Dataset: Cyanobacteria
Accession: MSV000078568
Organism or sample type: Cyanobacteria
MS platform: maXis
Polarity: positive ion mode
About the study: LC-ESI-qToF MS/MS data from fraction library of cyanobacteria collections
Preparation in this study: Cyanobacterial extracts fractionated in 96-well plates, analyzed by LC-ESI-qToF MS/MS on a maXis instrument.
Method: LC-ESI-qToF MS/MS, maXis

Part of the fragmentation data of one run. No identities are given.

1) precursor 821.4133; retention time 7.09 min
137.064=7
147.112=9
160.053=7
163.146=10
171.070=8
177.162=8
191.110=8
201.085=11
209.037=8
219.133=8
226.948=10
230.122=7
242.134=10
255.207=9
261.155=8
323.194=7
393.275=50
394.282=10
411.289=100
412.291=46
413.267=13
507.305=9

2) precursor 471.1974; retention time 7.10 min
121.103=14
153.052=7
161.124=6
163.152=8
217.108=7
234.123=7
273.217=7
297.188=7
368.226=8
394.282=9
395.273=7
406.227=6
411.292=9
433.268=100
434.277=19
441.796=8
451.279=43
451.387=7
452.290=9
468.282=10
468.774=7
469.278=19

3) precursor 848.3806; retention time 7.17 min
177.125=55
189.163=64
235.129=82
339.193=79
362.935=70
375.155=59
381.187=59
381.222=63
383.012=55
393.298=74
416.279=60
447.271=71
450.289=55
465.279=100
471.259=55
498.234=60
510.321=62
532.786=60
552.840=74
576.318=55
609.764=63
846.559=92

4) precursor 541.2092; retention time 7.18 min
137.171=12
173.078=11
245.156=11
249.006=9
252.994=10
272.150=9
285.058=9
288.793=11
297.096=10
327.125=11
395.246=14
415.199=12
461.244=9
467.278=11
479.273=10
489.475=9
497.322=100
498.325=30
499.322=19
527.385=9
539.311=16
539.327=15

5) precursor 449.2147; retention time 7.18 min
160.991=29
173.020=26
175.107=26
177.122=27
183.112=28
231.074=31
255.103=25
273.222=25
274.221=35
276.232=25
279.180=26
299.160=30
378.182=28
382.242=54
395.198=25
400.260=58
403.225=26
426.141=26
438.261=25
446.298=42
447.254=100
447.302=36

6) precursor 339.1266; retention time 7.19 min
104.062=77
135.110=51
137.059=59
143.088=51
161.092=53
176.080=55
177.088=51
177.130=59
183.095=58
191.135=59
239.165=50
250.116=58
253.206=51
253.843=73
259.200=53
261.143=53
274.198=67
276.119=81
288.141=63
298.349=69
305.251=100
337.126=56

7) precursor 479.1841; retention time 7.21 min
151.071=7
161.023=5
165.096=4
171.000=6
173.019=100
174.025=14
185.128=5
191.029=8
197.087=5
245.150=4
264.170=4
297.250=5
311.194=5
314.213=5
327.223=6
329.245=5
363.268=6
439.315=5
447.308=5
461.260=7
465.302=5
465.789=4

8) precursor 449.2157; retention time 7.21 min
95.085=31
119.081=30
171.110=28
181.092=35
213.093=30
245.218=42
247.110=38
256.169=37
272.143=33
273.155=30
273.228=32
274.214=33
327.200=35
347.173=35
364.266=33
391.284=29
400.243=29
400.269=54
401.257=38
418.771=33
446.286=47
447.253=100

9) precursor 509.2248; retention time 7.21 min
151.074=5
161.134=5
190.165=4
222.949=5
297.149=7
363.188=18
364.190=12
380.191=11
381.218=4
408.259=5
446.289=7
447.289=6
449.301=38
450.303=22
451.305=8
462.745=5
465.300=4
467.276=45
468.280=18
472.365=5
483.269=9
507.306=100

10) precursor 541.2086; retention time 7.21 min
122.103=11
178.023=12
205.086=13
215.178=11
217.035=13
221.040=11
223.065=11
235.052=11
270.976=14
293.052=12
309.959=12
374.219=12
385.094=14
441.231=15
463.233=19
467.286=16
481.316=12
497.322=100
498.324=36
499.334=25
502.065=12
539.336=22

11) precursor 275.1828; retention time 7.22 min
109.102=16
110.104=12
119.087=12
131.089=14
135.115=15
151.074=23
159.118=13
175.097=12
189.166=16
191.033=18
201.165=17
223.030=40
227.107=13
233.135=33
234.148=13
241.033=25
242.141=86
251.145=100
257.226=40
260.148=19
260.191=13
273.176=13

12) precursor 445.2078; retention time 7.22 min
133.103=41
134.112=34
145.098=40
147.115=41
151.075=83
153.090=100
159.119=30
161.130=68
165.129=46
175.149=44
203.182=31
257.222=71
273.221=65
275.236=50
382.295=35
399.249=43
400.254=76
409.307=38
410.317=45
427.323=51
443.254=39
443.325=39

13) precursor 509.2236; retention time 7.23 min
191.012=12
205.015=13
223.033=14
235.062=12
257.218=12
296.677=17
331.168=12
347.875=15
362.189=12
363.187=15
381.195=13
447.254=14
449.303=57
456.296=13
461.236=16
467.281=20
468.279=16
488.256=12
506.331=17
506.530=15
507.310=100
507.379=21

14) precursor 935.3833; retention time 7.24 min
173.019=26
191.061=5
225.052=6
329.243=8
379.189=6
447.153=5
465.293=6
466.299=5
467.278=5
467.319=5
479.275=100
480.277=31
481.287=14
482.288=7
489.294=8
497.282=7
508.341=7
509.317=5
511.268=12
691.290=5
875.520=5
892.515=6

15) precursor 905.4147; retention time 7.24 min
173.020=21
175.030=5
327.228=3
447.251=5
448.248=5
449.264=4
477.266=4
479.276=100
480.281=30
481.285=7
489.224=3
489.290=4
903.566=5

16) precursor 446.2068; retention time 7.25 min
151.074=100
151.107=40
152.089=35
153.087=29
158.113=35
159.110=29
165.086=30
173.078=32
175.150=29
227.119=28
273.222=64
275.237=73
353.116=34
367.231=35
397.298=31
399.200=32
400.258=37
403.161=30
410.311=34
427.267=34
427.318=71
430.304=59

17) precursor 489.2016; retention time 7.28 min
140.062=16
151.080=17
173.020=15
229.154=15
237.111=15
243.980=15
298.222=17
309.176=15
407.119=16
409.315=22
413.258=28
442.204=15
447.252=100
448.243=19
448.285=20
449.299=56
450.310=44
462.254=15
478.282=17
481.693=15
487.272=24
487.351=34

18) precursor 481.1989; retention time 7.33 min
123.085=7
131.081=7
135.086=8
151.072=7
153.056=8
173.019=18
191.006=7
201.161=7
204.090=8
244.032=8
280.901=8
324.173=10
345.174=8
365.203=18
423.212=13
423.253=8
441.352=7
461.213=8
461.263=14
463.278=9
478.783=7
479.274=100

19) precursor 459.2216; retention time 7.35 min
109.099=3
135.047=6
135.114=7
153.053=100
154.056=13
179.068=3
181.119=4
191.063=3
193.083=4
195.138=3
209.152=7
249.148=4
263.202=4
305.246=36
306.246=22
307.259=4
321.180=7
441.304=4
457.296=8

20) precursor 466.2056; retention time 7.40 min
135.079=33
151.076=41
153.057=48
192.063=100
193.070=49
195.057=39
217.085=40
217.123=44
257.224=33
269.151=43
321.182=36
351.244=37
405.120=44
405.237=53
407.293=48
423.251=84
424.259=34
431.257=35
463.231=37
463.281=80
463.778=48
464.284=99

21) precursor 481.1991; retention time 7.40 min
124.083=48
147.119=40
151.071=41
162.141=47
165.077=40
166.999=43
173.031=54
175.073=42
183.079=52
187.147=45
190.998=45
217.124=78
219.060=46
245.150=57
269.108=50
271.149=57
284.185=48
325.113=62
394.293=50
415.195=43
467.314=53
479.276=100

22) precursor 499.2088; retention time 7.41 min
109.100=14
149.095=9
159.123=9
171.115=11
173.127=8
177.167=10
199.148=13
271.208=8
287.199=8
289.216=8
312.242=8
351.237=10
382.307=8
433.273=13
453.294=17
455.242=17
459.347=100
460.347=31
461.228=8
466.111=8
477.351=13
479.371=12

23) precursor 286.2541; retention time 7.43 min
140.001=52
143.085=78
144.998=79
156.887=64
177.042=76
211.117=64
220.938=55
232.039=55
234.126=63
235.129=73
235.154=70
236.131=72
243.133=93
254.993=46
264.170=57
269.249=55
284.135=57
284.289=58
284.330=100

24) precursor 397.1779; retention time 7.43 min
95.087=30
137.061=25
147.113=40
175.151=30
190.097=27
203.106=27
204.115=44
207.151=26
229.130=26
229.193=49
230.194=27
234.139=33
243.138=26
257.225=36
287.140=39
291.151=29
297.254=27
299.195=38
379.301=29
394.277=63
395.298=72
395.366=100

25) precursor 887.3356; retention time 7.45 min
117.068=5
153.055=9
202.181=5
243.073=5
395.257=5
425.267=5
427.280=5
445.240=6
447.253=21
448.259=10
449.296=8
461.228=100
462.231=49
463.237=12
464.243=8
465.289=7
476.296=5
477.295=7
481.297=5
857.525=5
883.535=14
884.531=9

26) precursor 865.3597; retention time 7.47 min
153.053=28
154.056=5
167.031=7
173.125=4
205.156=4
245.181=4
255.215=5
256.217=5
271.202=6
273.143=5
273.218=17
274.223=5
275.231=9
383.235=4
407.262=8
425.267=100
425.330=5
426.268=23
427.274=9
437.304=7
441.261=11
442.263=8

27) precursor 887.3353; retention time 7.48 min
153.052=12
273.228=13
330.173=7
337.151=7
377.242=10
425.268=16
447.243=36
447.367=8
448.254=17
449.261=11
459.250=9
461.227=100
462.231=54
463.239=12
463.272=10
465.293=11
613.264=9
845.326=7
883.536=10
884.528=12
884.573=8
885.535=7

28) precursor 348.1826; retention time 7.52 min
129.989=76
191.003=76
238.042=76
278.149=80
281.117=88
313.109=88
323.138=96
332.193=72
335.188=100
345.240=92
346.217=86
346.306=76

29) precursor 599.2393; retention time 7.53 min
177.013=8
193.085=9
253.114=9
256.105=9
279.084=13
297.256=8
317.176=15
323.194=19
343.206=8
348.683=9
439.225=8
464.218=11
479.273=100
480.284=16
497.280=15
505.262=16
553.313=56
554.316=18
554.374=8
555.318=18
596.461=8
597.338=27

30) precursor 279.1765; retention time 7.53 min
91.056=29
95.083=37
109.099=69
110.105=30
119.082=40
123.116=100
135.116=73
137.133=54
147.114=50
148.120=28
173.133=44
182.116=28
187.147=46
195.136=61
205.154=32
223.171=64
224.017=28
237.185=49
243.208=83
261.219=73
276.241=29
277.212=43

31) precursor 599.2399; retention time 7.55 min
219.030=8
229.163=9
279.084=16
289.926=7
317.175=14
318.183=11
323.194=67
324.193=18
336.188=9
465.265=8
479.275=73
480.282=31
481.285=9
485.296=8
497.283=9
498.281=11
535.297=11
553.313=100
554.317=23
555.312=10
596.385=9
597.347=10

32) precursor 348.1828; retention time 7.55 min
136.113=66
160.128=93
168.958=73
175.102=63
184.977=84
193.932=100
197.056=66
225.061=70
244.123=70
247.129=71
294.143=89
331.258=82
332.133=57
333.140=63
333.173=73
345.211=68
346.238=68

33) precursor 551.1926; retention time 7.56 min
109.101=29
161.132=46
187.148=39
190.168=36
217.198=33
249.039=100
250.038=35
259.054=35
277.070=91
278.071=35
279.088=33
287.050=37
295.087=32
301.068=32
317.105=46
318.097=31
329.098=90
330.096=28
341.102=30
383.138=26
399.174=31
481.316=29

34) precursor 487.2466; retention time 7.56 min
109.100=15
151.074=93
173.022=21
177.089=20
191.105=32
203.103=15
205.121=16
214.093=17
217.119=14
217.187=14
233.110=14
257.152=14
259.163=18
409.305=41
427.321=25
428.327=22
447.248=40
448.251=15
453.285=14
469.331=100
470.330=21
484.290=20

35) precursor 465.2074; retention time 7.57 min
165.020=80
165.097=69
165.158=69
191.103=64
193.160=77
204.836=72
213.041=80
226.092=70
237.148=80
241.114=66
243.294=80
278.781=83
287.122=89
367.231=72
385.290=69
391.163=66
406.240=81
426.265=84
435.263=77
455.282=78
463.287=100
463.504=81

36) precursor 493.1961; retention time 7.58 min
119.087=36
133.101=35
137.057=29
149.100=32
173.015=35
187.035=100
211.146=37
220.080=36
278.177=30
319.132=30
327.205=36
424.139=30
424.201=34
428.305=29
431.758=30
451.308=44
453.242=33
463.238=42
470.720=37
490.290=34
490.810=30
491.281=84

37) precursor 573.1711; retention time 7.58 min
83.071=53
129.066=47
170.109=56
178.019=52
180.069=48
191.147=48
218.104=66
222.994=49
229.082=52
306.136=56
395.227=51
399.192=58
438.141=53
462.241=60
493.292=100
512.792=51
534.492=53
553.298=55
567.449=58
569.311=53
571.337=86
571.394=48

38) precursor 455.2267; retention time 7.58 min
136.125=56
138.136=60
145.102=53
149.132=48
159.123=57
177.165=56
179.070=100
181.083=89
203.077=61
226.128=48
236.187=59
242.197=51
255.209=52
258.237=49
277.156=84
313.174=48
384.216=49
437.333=51
439.258=52
453.261=49
453.292=92
453.371=55

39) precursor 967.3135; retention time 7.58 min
174.135=43
179.074=30
211.071=32
289.074=38
405.931=30
425.266=48
426.281=66
437.183=31
465.291=100
466.305=64
484.260=30
493.285=46
495.304=45
499.128=32
509.324=52
510.326=33
512.324=40
521.298=36
542.234=30
690.313=31
919.064=32
926.508=30

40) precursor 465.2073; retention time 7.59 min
137.137=14
153.051=13
165.130=14
167.079=13
178.166=14
189.127=13
223.057=13
262.865=14
267.017=13
267.151=14
301.069=16
332.147=14
389.203=27
407.295=22
430.738=15
437.137=16
445.871=14
446.102=13
461.399=15
463.240=34
463.285=100
463.418=16

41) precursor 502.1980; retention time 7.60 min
173.102=34
176.154=32
181.090=33
188.152=37
200.068=28
205.160=29
228.065=50
273.178=89
282.163=40
294.960=30
315.166=32
387.766=31
426.273=48
433.271=34
453.300=100
454.301=55
457.291=33
461.269=49
465.294=58
467.326=55
480.737=54
485.324=46

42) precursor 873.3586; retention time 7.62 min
154.056=29
173.017=31
179.143=34
215.108=30
215.178=33
249.069=39
257.234=39
275.231=31
407.311=29
425.270=100
426.273=99
446.249=33
447.252=68
449.260=69
488.318=30
514.266=31
599.298=37
600.302=48
716.395=30
721.474=29
869.517=40
871.667=29

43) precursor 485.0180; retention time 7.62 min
123.114=59
147.120=56
151.072=94
168.060=73
205.112=62
207.100=59
211.018=59
215.178=60
223.059=59
247.167=61
253.191=60
266.192=69
361.227=65
412.229=59
425.221=93
427.319=56
447.250=100
448.287=76
463.246=59
465.236=60
465.759=61
467.216=60

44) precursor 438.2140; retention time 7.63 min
136.118=64
162.052=62
163.064=60
164.077=59
167.033=86
167.070=63
185.047=84
206.125=67
209.083=70
212.057=82
213.125=77
231.903=64
257.229=74
263.072=58
283.167=75
317.044=60
317.168=63
335.200=59
372.262=67
423.242=62
432.763=100
435.294=63

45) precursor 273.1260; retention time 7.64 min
121.099=21
168.096=23
174.074=22
185.017=23
185.137=21
186.028=23
191.141=23
209.774=27
212.206=69
227.056=21
229.076=24
230.221=100
233.110=25
233.141=49
241.132=26
242.134=24
247.221=40
250.140=57
255.211=25
263.159=25
271.086=23
271.116=23

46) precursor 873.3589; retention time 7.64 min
173.019=14
273.182=14
321.064=14
425.262=20
445.219=14
447.246=25
448.253=31
449.264=100
450.266=45
465.297=15
517.212=14
519.300=18
539.295=15
599.287=62
600.298=24
601.308=14
604.375=14
649.481=16
828.267=13
869.515=14
870.557=21
871.494=14

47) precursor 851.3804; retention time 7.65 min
95.099=7
135.121=7
152.084=7
153.052=21
185.131=8
257.228=11
271.203=9
274.231=12
275.235=19
407.246=12
409.275=10
410.282=9
425.267=100
426.271=35
427.281=42
428.284=20
429.232=8
447.254=7
559.300=7
575.297=10
848.547=12
849.525=9

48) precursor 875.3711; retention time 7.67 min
173.021=20
173.130=10
246.117=11
273.222=16
316.074=10
340.855=11
355.198=12
425.264=11
447.285=60
448.285=24
449.266=100
450.270=42
451.272=11
452.364=12
465.295=36
466.297=11
467.304=14
493.354=10
599.297=10
607.137=10
872.586=21
873.526=40

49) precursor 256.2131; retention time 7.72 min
100.073=62
135.116=74
140.144=89
149.095=62
158.097=74
181.084=88
190.086=75
193.082=83
199.123=75
203.105=65
220.957=75
224.133=72
225.123=71
226.130=80
229.135=68
231.001=68
232.127=63
233.131=100
235.144=80
237.214=69
240.153=66
241.144=69

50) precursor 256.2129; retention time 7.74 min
111.080=66
111.113=85
123.079=66
126.055=71
126.907=61
151.116=71
163.063=65
169.130=100
189.872=65
194.137=74
199.045=74
202.091=69
203.108=77
208.175=73
215.035=74
215.932=61
220.213=74
225.118=63
226.227=61
227.942=69
238.154=66
254.246=65

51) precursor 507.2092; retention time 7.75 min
147.115=39
149.132=37
151.072=43
170.187=43
228.949=35
232.128=41
265.145=47
275.228=36
281.112=36
288.917=38
344.222=42
359.164=50
377.189=35
426.277=36
448.257=42
454.225=39
463.279=53
467.264=43
468.736=40
476.280=38
504.521=37
505.294=100

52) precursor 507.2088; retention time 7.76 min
275.234=12
317.243=12
331.683=14
343.232=18
349.354=12
355.221=12
359.164=15
446.267=15
447.240=17
448.296=13
451.246=17
459.224=14
462.776=12
464.837=12
468.224=16
486.745=12
487.291=13
492.323=14
504.303=17
504.351=18
505.236=13
505.289=100

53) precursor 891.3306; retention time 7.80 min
153.053=21
199.148=12
229.075=8
257.226=10
271.205=10
273.219=39
407.261=8
423.250=16
424.262=23
425.266=100
426.272=62
427.281=19
447.248=8
448.254=16
461.267=8
469.253=8
503.313=10
507.312=14
849.526=51
850.536=26
887.508=8
888.511=10

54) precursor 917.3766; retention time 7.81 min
121.098=3
173.020=13
174.027=3
253.105=3
295.209=6
447.247=46
448.256=33
449.261=12
450.268=4
487.312=3
491.276=100
492.279=24
493.287=18
494.289=7
503.318=9
524.272=4
871.513=4
877.559=3

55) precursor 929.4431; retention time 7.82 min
213.076=3
229.082=14
230.089=4
247.211=3
271.204=3
273.217=4
425.266=15
426.267=4
430.271=4
447.260=3
448.274=8
449.299=16
450.302=9
451.310=4
503.312=100
504.315=46
505.318=18
506.314=5

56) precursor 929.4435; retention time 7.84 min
229.080=16
251.178=3
272.209=4
313.068=4
379.157=3
425.269=8
426.265=4
447.266=4
448.295=5
449.302=18
450.306=8
503.234=6
503.310=100
503.400=5
504.315=36
505.312=12
506.315=4
779.485=4
891.566=3

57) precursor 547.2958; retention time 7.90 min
213.180=7
229.089=8
230.082=10
237.077=8
263.133=7
265.148=7
281.148=7
293.176=71
293.683=9
294.180=28
311.188=100
312.192=25
329.199=13
402.059=7
411.264=6
481.333=10
503.313=26
504.309=8
509.271=12
545.084=7
545.300=9
545.394=9

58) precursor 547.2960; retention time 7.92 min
145.104=8
151.116=8
293.177=86
294.181=18
311.188=100
312.193=14
329.200=51
330.204=7
390.147=8
439.292=12
451.375=6
469.257=7
475.315=7
477.326=7
480.329=11
481.326=12
482.347=10
500.288=9
503.309=14
504.319=9
505.287=8
545.300=10

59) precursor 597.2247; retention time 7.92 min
109.102=10
119.087=10
137.129=11
177.052=10
205.047=31
207.028=22
222.089=10
255.205=15
273.217=32
329.095=15
435.275=10
453.263=43
454.265=13
469.233=11
509.285=12
551.300=100
552.301=34
558.290=33
558.845=10
560.290=16
595.321=18
595.379=21

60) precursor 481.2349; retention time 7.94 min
209.120=3
463.311=3
478.260=4
478.306=4
479.312=100

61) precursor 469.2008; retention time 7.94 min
95.085=18
109.104=17
147.081=15
147.131=17
153.015=25
164.068=15
175.149=16
185.045=14
189.173=16
205.156=15
273.223=30
274.116=15
298.146=14
328.191=17
368.429=17
371.173=15
393.243=19
395.221=15
466.301=19
466.534=100
467.299=19
467.532=56

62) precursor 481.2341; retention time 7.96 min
95.085=6
155.095=6
161.127=11
193.052=6
201.085=6
229.121=7
273.220=6
311.229=6
315.218=6
344.192=7
405.272=6
416.156=6
418.205=7
437.303=9
440.241=6
440.270=6
448.778=6
463.235=9
465.802=6
474.500=8
478.345=8
479.311=100

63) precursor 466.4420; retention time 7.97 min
105.071=58
135.114=51
145.098=85
149.129=100
189.042=49
203.105=52
226.954=54
242.287=56
243.135=52
270.890=47
287.141=45
290.153=47
327.081=45
351.129=47
393.211=48
409.293=49
419.292=46
437.240=57
445.253=46
463.285=60
463.789=47
464.289=65
